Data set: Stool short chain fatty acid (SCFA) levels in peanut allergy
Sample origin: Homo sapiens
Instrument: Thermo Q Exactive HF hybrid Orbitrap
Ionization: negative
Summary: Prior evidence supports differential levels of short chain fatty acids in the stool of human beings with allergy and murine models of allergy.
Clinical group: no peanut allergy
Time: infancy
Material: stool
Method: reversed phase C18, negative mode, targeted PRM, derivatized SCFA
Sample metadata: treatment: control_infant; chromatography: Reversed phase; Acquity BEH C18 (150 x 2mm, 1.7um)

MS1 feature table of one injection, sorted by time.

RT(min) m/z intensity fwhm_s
5.01 463.8968 6.7e3 20
5.01 270.9489 5.4e3 3
5.02 208.0726 6.2e3 16
5.02 355.8619 5.6e3 5
5.02 231.9556 5.5e3 16
5.02 180.8129 8.7e3 7
5.02 207.9844 8.2e3 12
5.02 423.8437 7.3e3 12
5.02 214.9704 5.8e3 2
5.03 323.9097 6.7e3 8
5.03 250.8843 5.6e3 6
5.03 244.8883 5.6e3 2
5.03 422.9457 5.2e3 6
5.03 199.8992 1.8e4 3
5.03 181.0159 1.2e4 12
5.03 222.8859 7.5e3 11
5.03 166.0136 7.2e3 4
5.03 249.9051 5.8e3 3
5.03 154.9229 5.3e3 2
5.03 200.9403 5.2e3 5
5.03 231.8713 5.0e3 4
5.04 256.9374 5.9e3 3
5.04 160.9148 5.3e3 5
5.04 357.0848 2.0e4 3
5.04 235.9907 1.6e4 12
5.04 277.9069 6.3e3 3
5.05 293.0898 1.1e4 3
5.05 276.9226 7.4e3 19
5.05 154.9458 6.7e3 10
5.05 414.8907 6.7e3 17
5.05 163.0394 5.8e3 4
5.05 360.1057 8.3e3 4
5.05 274.9607 6.2e3 17
5.05 174.9335 5.2e3 7
5.05 281.8552 5.0e3 10
5.05 225.0620 7.2e3 27
5.05 216.9371 5.7e3 12
5.05 230.9000 5.5e3 16
5.05 481.8776 5.2e3 6
5.05 434.8741 5.0e3 2
5.06 343.8942 8.9e3 50
5.06 401.8834 5.8e3 7
5.06 334.8811 5.7e3 9
5.06 303.9324 5.4e3 5
5.06 199.8990 1.1e4 1
5.06 190.9042 6.8e3 11
5.06 158.8924 6.4e3 10
5.06 384.8630 6.3e3 5
5.06 240.9249 6.2e3 7
5.06 154.9275 5.3e3 3
5.06 306.8594 5.3e3 2
5.07 365.9028 5.1e3 8
5.07 309.8801 5.0e3 5
5.07 155.0706 5.0e3 7
5.07 296.8907 8.9e3 24
5.07 236.9124 6.6e3 19
5.07 189.0165 6.0e3 2
5.07 261.9201 5.5e3 2
5.07 363.8893 5.3e3 2
5.08 207.9759 7.2e3 3
5.08 318.8755 6.2e3 4
5.08 383.8521 5.7e3 2
5.08 356.9247 5.3e3 4
5.08 183.9127 6.8e3 18
5.09 199.8993 1.4e4 2
5.09 336.0845 1.4e4 3
5.09 226.9001 5.7e3 4
5.09 182.9211 3.2e4 35
5.09 191.1074 6.2e3 5
5.10 294.8855 1.4e4 44
5.10 265.9281 6.9e3 11
5.10 334.8812 5.8e3 2
5.10 211.9080 5.3e3 18
5.10 182.9881 5.2e3 4
5.10 285.9273 5.1e3 4
5.10 308.9125 5.0e3 2
5.10 288.9538 1.2e4 82
5.10 242.8764 6.3e3 14
5.10 227.9668 5.8e3 5
5.11 332.9327 6.5e3 6
5.12 168.9233 1.0e4 52
5.12 218.9703 8.1e3 61
5.12 352.0794 7.5e3 3
5.12 244.8883 6.3e3 4
5.12 216.8891 5.0e3 4
5.12 180.9306 6.7e3 1
5.12 434.8746 6.4e3 3
5.12 166.0137 6.2e3 4
5.12 230.9970 6.0e3 2
5.13 323.1003 9.4e3 3
5.13 433.8375 6.8e3 13
5.13 308.9075 6.7e3 8
5.13 324.9431 6.4e3 13
5.13 259.9194 6.3e3 3
5.13 390.8927 5.6e3 2
5.13 174.9967 2.5e4 12
5.13 175.1161 1.9e4 3
5.13 199.8991 1.3e4 4
5.13 180.8122 9.2e3 19
5.13 280.0579 7.0e3 2
